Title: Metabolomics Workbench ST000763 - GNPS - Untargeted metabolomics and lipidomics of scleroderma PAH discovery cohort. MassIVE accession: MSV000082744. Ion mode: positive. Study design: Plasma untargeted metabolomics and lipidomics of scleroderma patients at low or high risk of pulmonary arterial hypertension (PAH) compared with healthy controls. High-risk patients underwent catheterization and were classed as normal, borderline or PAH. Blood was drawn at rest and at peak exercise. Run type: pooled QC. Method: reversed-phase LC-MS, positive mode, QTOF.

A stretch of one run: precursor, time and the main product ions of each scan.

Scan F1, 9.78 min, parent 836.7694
```
836.7617;100
88.1136;34
577.5192;23
549.4866;8
551.5008;3
605.5517;3
523.4692;2
819.7023;2
563.4609;1
575.5010;1
```

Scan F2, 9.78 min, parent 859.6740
```
859.6733;100
842.6979;11
758.5649;2
562.4842;2
600.4909;2
276.2035;1
836.7000;1
578.4900;1
781.5590;1
585.4410;1
581.4965;1
564.5038;1
563.4872;1
560.4367;1
550.4998;1
```

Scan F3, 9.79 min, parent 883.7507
```
883.7427;100
798.6632;12
59.0631;4
873.6930;2
603.4994;1
866.7299;1
597.4882;1
599.5129;1
866.7568;1
563.4929;1
562.4952;1
839.6648;1
586.4874;1
610.4670;1
```

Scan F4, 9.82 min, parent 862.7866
```
862.7773;100
88.1136;36
575.5018;23
577.5174;12
603.5322;11
549.4838;7
845.7169;3
547.4731;1
589.4735;1
```

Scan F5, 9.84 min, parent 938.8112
```
938.8107;100
88.1133;12
627.5323;12
603.5372;4
921.7502;4
577.5193;3
601.5197;3
625.5208;2
629.5540;2
639.4938;1
575.5052;1
623.4923;1
625.4981;1
549.4935;1
617.5135;1
339.2849;1
903.7332;1
641.5294;1
```

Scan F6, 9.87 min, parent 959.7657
```
899.6672;100
959.7735;94
874.6904;57
88.1139;10
900.6481;6
59.0627;6
901.7004;6
901.7350;6
950.7198;4
521.4415;4
942.7802;3
950.6753;3
601.5107;3
914.8472;3
851.5125;3
900.6650;3
613.4845;2
```

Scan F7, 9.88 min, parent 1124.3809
```
1124.3817;100
88.1137;42
```

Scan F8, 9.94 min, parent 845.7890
```
548.4738;100
600.5054;92
828.7130;88
550.4902;79
547.4712;67
574.4896;63
572.4749;57
549.4867;48
546.4596;45
599.5025;44
573.4872;33
571.4713;28
545.4561;26
576.5058;25
602.5206;20
810.7036;18
575.5029;12
261.2218;9
601.5178;8
843.0397;5
262.2251;4
263.2372;4
```

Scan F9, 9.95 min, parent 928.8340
```
928.8260;100
102.1283;32
911.7236;2
863.5762;1
100.1126;1
925.8437;1
893.6437;1
74.0979;1
```

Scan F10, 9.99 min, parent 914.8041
```
914.7941;100
603.5347;80
897.7528;16
88.1136;9
615.4972;4
605.5495;4
601.5186;3
577.5138;3
```

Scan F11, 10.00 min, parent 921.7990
```
602.5235;100
904.7482;95
600.5082;92
624.5085;56
601.5203;51
599.5050;50
622.4919;45
626.5243;36
576.5063;33
623.5044;24
574.4930;24
621.4883;22
575.5043;20
625.5205;19
573.4887;16
648.5079;15
650.5238;12
339.2905;12
337.2760;11
886.7372;8
340.2934;7
287.2384;6
```

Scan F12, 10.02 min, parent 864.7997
```
864.7955;100
88.1139;38
577.5195;19
605.5488;3
549.4871;2
551.5024;1
575.4983;1
591.5007;1
847.7369;1
```

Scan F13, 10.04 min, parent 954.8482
```
954.8415;100
102.1291;21
355.0758;2
371.1052;2
937.7679;2
356.0695;2
357.0640;2
341.0179;1
88.1123;1
372.0978;1
281.0530;1
282.0519;1
445.1161;1
847.5630;1
373.1045;1
342.0178;1
283.0494;1
266.9994;1
951.7678;1
74.0987;1
448.1174;1
447.1149;1
```

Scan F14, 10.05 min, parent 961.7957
```
961.8003;100
901.6993;19
876.7112;16
59.0630;4
903.7092;3
903.7416;3
944.8024;2
926.8035;2
902.6912;1
799.6702;1
599.5211;1
521.4487;1
88.1159;1
944.8419;1
```

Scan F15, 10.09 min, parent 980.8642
```
980.8599;100
102.1289;21
963.7372;4
963.6982;2
429.0871;1
655.5203;1
655.4879;1
963.7879;1
430.0887;1
100.1155;1
221.0820;1
281.0527;1
355.0634;1
291.2307;1
503.0975;1
```

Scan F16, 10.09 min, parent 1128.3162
```
1128.3165;100
429.0881;12
355.0701;10
281.0510;4
503.1075;4
221.0839;3
1111.2935;3
341.0176;3
295.1035;1
577.1255;1
415.0401;1
207.0344;1
369.1214;1
147.0647;1
267.0003;1
651.1374;1
```

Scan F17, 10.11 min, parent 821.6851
```
548.4753;100
524.4752;91
576.5068;87
523.4724;58
547.4727;55
575.5034;41
522.4601;37
550.4922;27
521.4571;21
604.5371;19
549.4880;14
578.5215;13
520.4443;7
804.7150;7
577.5200;6
519.4401;4
603.5330;4
263.2371;3
552.5078;3
819.1172;2
786.7074;2
```

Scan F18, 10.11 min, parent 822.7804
```
549.4797;100
577.5109;85
524.4761;83
548.4760;82
525.4795;80
576.5074;59
523.4684;55
522.4608;30
547.4739;24
551.4955;24
550.4928;20
605.5419;17
521.4546;16
575.5027;16
579.5256;12
604.5385;10
578.5229;9
805.7171;8
520.4444;7
820.1197;3
263.2377;3
787.7091;3
```

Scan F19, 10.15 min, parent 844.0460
```
313.2785;100
```

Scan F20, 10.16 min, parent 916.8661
```
88.1137;100
605.5482;65
603.5323;26
899.7603;12
601.5201;5
612.6100;3
264.2687;3
617.5133;3
577.5189;2
856.7565;2
```

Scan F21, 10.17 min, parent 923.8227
```
602.5222;100
906.7615;63
601.5184;57
624.5063;42
626.5213;40
604.5378;25
623.5024;20
625.5183;19
650.5216;17
576.5067;16
603.5332;14
575.5021;9
339.2905;9
287.2374;8
337.2741;7
649.5167;7
888.7491;6
269.2260;5
340.2943;5
203.1793;5
600.5053;5
288.2406;4
```

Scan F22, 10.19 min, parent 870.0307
```
589.6118;100
265.2694;61
575.4942;57
599.5060;55
264.2644;49
576.5096;45
573.4738;45
599.4766;37
573.4952;24
88.1154;23
851.8453;22
184.0770;15
364.3481;14
851.7691;11
782.5421;10
782.5658;10
572.5936;9
551.4974;9
```

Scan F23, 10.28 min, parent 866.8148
```
866.8110;100
88.1138;32
550.4897;2
579.5399;2
551.5013;2
863.9365;1
607.5701;1
578.5166;1
523.4749;1
549.4775;1
806.7420;1
524.4693;1
```

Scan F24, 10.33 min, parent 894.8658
```
88.1131;100
577.5168;97
612.6075;47
102.1292;42
264.2671;34
859.7109;29
638.4195;29
621.5477;28
89.1162;25
829.6695;23
595.5112;13
551.4880;12
324.1040;11
577.3882;10
579.5418;9
637.3871;9
599.5024;9
597.4745;8
265.2641;8
607.5613;6
607.5856;6
575.5032;6
```

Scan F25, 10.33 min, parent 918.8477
```
918.8452;100
88.1138;46
613.8906;24
614.8935;13
603.5306;1
612.8846;1
915.9059;1
```

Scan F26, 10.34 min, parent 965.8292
```
880.7470;100
965.8203;85
651.5222;5
59.0630;5
881.7076;3
```

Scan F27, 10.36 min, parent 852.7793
```
852.7811;100
578.5157;24
579.5159;24
577.5128;20
553.5032;12
552.5008;11
554.5120;8
551.4948;7
576.5038;6
575.4911;4
581.5294;4
550.4869;4
555.4975;3
835.7559;3
606.5443;3
850.0864;3
580.5247;2
555.5211;2
341.2881;2
605.5466;1
607.5460;1
555.5374;1
```

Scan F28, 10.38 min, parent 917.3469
```
612.8845;100
917.3439;95
613.8915;71
611.8803;16
614.8958;10
```

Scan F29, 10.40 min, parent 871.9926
```
576.5041;100
598.4930;93
574.4916;84
597.4929;64
575.4976;62
600.4982;54
573.4916;42
550.4782;41
854.7553;30
601.5189;29
572.5023;28
854.7072;26
854.7340;26
854.7980;26
854.8228;26
589.5002;21
854.8537;17
572.5732;14
263.2626;9
853.8698;9
```

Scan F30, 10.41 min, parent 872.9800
```
575.5047;100
599.5034;78
855.7430;35
573.4922;27
577.5176;21
601.5190;18
551.5018;10
313.2746;3
549.4989;3
837.7510;3
261.2232;2
263.2374;2
```

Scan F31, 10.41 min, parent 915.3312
```
915.3333;100
611.8800;45
610.8730;44
612.8847;32
613.8909;12
609.8663;5
614.8929;1
```

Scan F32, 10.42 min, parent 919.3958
```
614.8959;100
613.8924;58
615.9011;8
612.8875;5
```

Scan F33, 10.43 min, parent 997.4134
```
88.1132;100
997.4101;70
102.1293;20
980.7112;7
89.1165;6
628.5272;4
602.4882;4
602.5073;4
```

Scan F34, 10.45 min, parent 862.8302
```
563.5013;100
589.5174;84
577.5172;65
603.5336;59
575.5024;54
565.5178;51
591.5331;19
561.4871;12
845.7591;10
549.4872;5
265.2527;3
860.0319;3
263.2369;2
617.5506;2
```

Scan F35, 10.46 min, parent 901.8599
```
602.5209;100
604.5369;87
884.7777;71
601.5182;63
603.5344;54
600.5071;53
628.5382;40
578.5225;35
606.5538;29
599.5042;29
577.5188;21
627.5358;18
605.5510;14
866.7688;12
552.5084;9
576.5056;6
339.2897;6
551.5046;6
340.2937;4
898.9217;4
263.2372;4
575.5038;4
```

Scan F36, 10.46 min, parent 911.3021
```
911.3137;100
604.5362;82
602.5236;53
601.5117;46
605.5648;40
884.7831;40
599.5068;36
603.5323;33
607.8499;30
866.7358;29
610.8668;24
628.5492;24
600.5009;23
606.5557;19
829.7195;18
609.8622;17
627.5130;17
578.5202;14
901.8107;12
575.5026;12
627.5507;10
600.5248;9
```

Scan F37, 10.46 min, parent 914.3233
```
914.3267;100
617.5508;50
615.5347;45
601.5207;37
895.8749;33
610.8702;31
609.8627;30
611.8802;25
592.5405;22
627.5299;16
613.8959;15
897.7712;14
591.5327;13
896.7761;10
612.8918;10
897.8013;9
614.5250;9
896.8893;9
629.5485;8
615.6261;8
264.2690;7
611.5026;7
```

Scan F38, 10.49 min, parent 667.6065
```
370.3557;100
371.3571;94
667.6138;77
372.3613;51
369.3521;27
369.3763;6
161.1327;5
201.1656;4
147.1133;4
368.3458;3
216.1790;3
163.1406;3
112.1190;3
162.1351;3
260.2495;3
135.1182;3
179.1800;2
234.2363;2
136.1183;2
```

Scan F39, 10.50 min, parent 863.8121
```
590.5234;100
564.5078;91
566.5240;64
576.5062;63
578.5224;52
563.5046;50
589.5204;42
565.5181;33
604.5354;32
575.5063;28
577.5188;25
562.4931;19
606.5552;18
592.5392;15
603.5378;11
846.7596;10
561.4852;8
605.5481;6
591.5359;6
550.4941;5
552.5016;5
861.0339;4
```

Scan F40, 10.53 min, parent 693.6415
```
371.3590;100
370.3550;84
372.3623;48
369.3513;29
676.6003;6
162.1349;3
161.1313;3
243.2087;2
260.2456;2
147.1177;2
370.1689;2
148.1212;2
```

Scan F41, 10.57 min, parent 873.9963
```
600.5043;100
576.4993;98
575.5035;58
856.7556;53
599.5034;52
573.4820;27
574.4913;26
856.8478;24
601.5214;15
574.5947;14
786.5854;14
577.5309;13
616.6153;9
615.6414;9
602.5217;9
603.5303;8
602.5069;8
576.6039;7
552.4956;7
617.6514;7
265.2788;7
578.5051;6
```

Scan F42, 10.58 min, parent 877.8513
```
578.5186;100
604.5355;91
577.5156;76
603.5317;61
576.5051;42
580.5352;39
575.5020;26
579.5322;25
860.7762;13
606.5499;7
265.2530;4
874.9962;3
605.5499;3
266.2564;2
313.2742;2
```

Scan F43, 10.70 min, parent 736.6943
```
88.1140;100
736.6851;83
701.5705;41
431.2828;17
368.1771;15
88.0787;13
178.9994;11
701.6029;8
683.5295;7
683.5684;5
369.3576;5
116.1392;4
194.9913;4
719.5493;4
719.5795;4
```

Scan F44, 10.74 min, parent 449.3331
```
59.0632;100
366.2242;43
102.1280;16
366.2637;12
88.1146;12
103.1318;7
```

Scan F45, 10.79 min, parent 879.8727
```
606.5532;100
578.5216;95
580.5364;93
577.5181;69
579.5337;67
605.5496;66
862.7943;6
608.5671;4
877.0099;3
552.5073;3
265.2526;2
```

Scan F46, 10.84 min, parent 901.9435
```
602.5228;100
604.5398;59
601.5187;46
603.5375;32
884.7781;24
600.5046;11
602.6191;10
599.5004;9
884.8685;7
578.5208;5
602.5998;4
866.7855;4
339.2861;4
577.5200;3
628.5428;3
340.2928;3
265.2524;2
263.2325;2
580.5334;2
```

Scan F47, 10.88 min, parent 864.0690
```
590.5573;100
564.5413;95
563.5394;41
589.5559;39
846.8006;31
578.5187;21
577.5180;11
604.5328;4
603.5231;2
```

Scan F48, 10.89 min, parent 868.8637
```
581.5412;100
580.5381;92
579.5343;28
```

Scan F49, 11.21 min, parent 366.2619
```
279.0928;100
88.1135;66
201.0473;13
282.1823;4
331.2516;4
283.2075;3
84.0842;3
102.1299;2
```

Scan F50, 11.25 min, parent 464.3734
```
74.0989;100
464.3668;80
88.1148;17
102.1233;17
404.2448;8
195.0784;7
368.2457;5
```

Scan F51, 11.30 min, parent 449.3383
```
449.3418;100
59.0626;38
88.1144;6
102.1241;4
139.0890;2
366.1953;1
389.0889;1
84.0798;1
```

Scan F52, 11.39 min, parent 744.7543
```
744.7571;100
727.7332;66
447.4937;26
603.5348;7
464.5239;5
279.2348;4
615.6006;4
298.2718;4
629.5479;3
543.5842;3
419.3923;3
184.0710;3
727.5649;3
97.1028;3
517.4953;2
405.3934;2
111.1164;2
709.5042;2
629.6364;2
125.1323;2
237.2594;2
85.1025;2
```

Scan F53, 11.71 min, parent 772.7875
```
772.7895;100
755.7626;71
475.5226;39
492.5516;5
279.2321;4
643.6419;4
184.0717;3
571.6155;3
111.1170;2
298.2726;2
97.1026;2
125.1329;2
517.4921;2
585.6347;1
```

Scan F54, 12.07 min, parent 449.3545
```
59.0632;100
88.1129;6
102.1295;5
```

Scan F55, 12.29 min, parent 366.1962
```
279.0935;100
88.1131;45
201.0463;16
263.0155;4
223.1093;3
347.8705;3
305.9339;3
331.2521;2
283.1637;2
```

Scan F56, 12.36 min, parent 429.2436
```
429.2394;100
88.1135;9
102.1280;9
165.0931;5
103.1317;4
368.9724;3
376.9176;3
89.1169;2
371.1526;2
368.9466;1
324.9907;1
324.9226;1
325.0218;1
303.0131;1
128.9561;1
371.1689;1
163.1110;1
```

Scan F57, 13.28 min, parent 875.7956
```
875.7859;100
602.5226;16
576.5039;16
578.5204;13
575.5027;8
577.5186;7
601.5174;7
858.7586;3
604.5389;1
857.6976;1
815.6703;1
```

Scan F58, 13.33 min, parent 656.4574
```
591.3713;100
656.4566;83
309.0451;63
621.4203;37
281.0140;25
639.4237;21
439.3779;20
579.3361;20
549.2971;18
337.0775;9
411.3551;6
252.9790;4
467.4171;4
297.0139;4
325.0425;4
```

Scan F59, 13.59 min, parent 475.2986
```
475.3054;100
363.1712;32
419.2341;17
295.1939;13
307.1111;13
415.2718;13
251.0452;12
392.2244;10
370.9756;7
414.9669;4
393.2943;4
88.1121;4
414.9195;3
415.0066;3
415.1524;3
414.2729;3
355.2286;3
336.9008;3
```

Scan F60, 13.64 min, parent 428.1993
```
102.1285;100
88.1136;60
428.1983;51
367.9491;10
345.9959;9
338.8608;8
356.8651;6
238.9715;6
343.1232;5
367.8858;5
356.8751;3
323.9665;3
307.8971;3
264.9502;2
```

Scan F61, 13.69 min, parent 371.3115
```
88.1138;100
59.0630;65
129.0555;57
268.2696;41
102.1290;39
111.0463;38
267.0090;31
284.1610;25
250.9714;21
101.0593;19
311.1298;16
241.1835;14
284.2007;14
89.1164;12
336.9431;11
310.3051;8
103.1321;8
128.9519;7
147.0607;5
270.1559;5
57.0706;4
223.0004;4
```

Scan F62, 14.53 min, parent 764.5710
```
764.5732;100
579.5333;17
102.1286;11
88.1144;1
617.1794;1
623.4998;1
728.4738;1
663.4654;1
413.2606;1
```

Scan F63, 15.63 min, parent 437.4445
```
88.1134;100
437.4471;70
392.2888;64
149.0226;38
377.2449;24
377.1946;17
150.0260;16
350.3430;12
167.0321;11
336.1910;10
420.3196;9
354.2117;9
350.2132;8
102.1279;8
391.2827;7
256.9640;7
84.0833;5
280.1629;4
336.1575;3
127.0870;3
279.1658;3
```
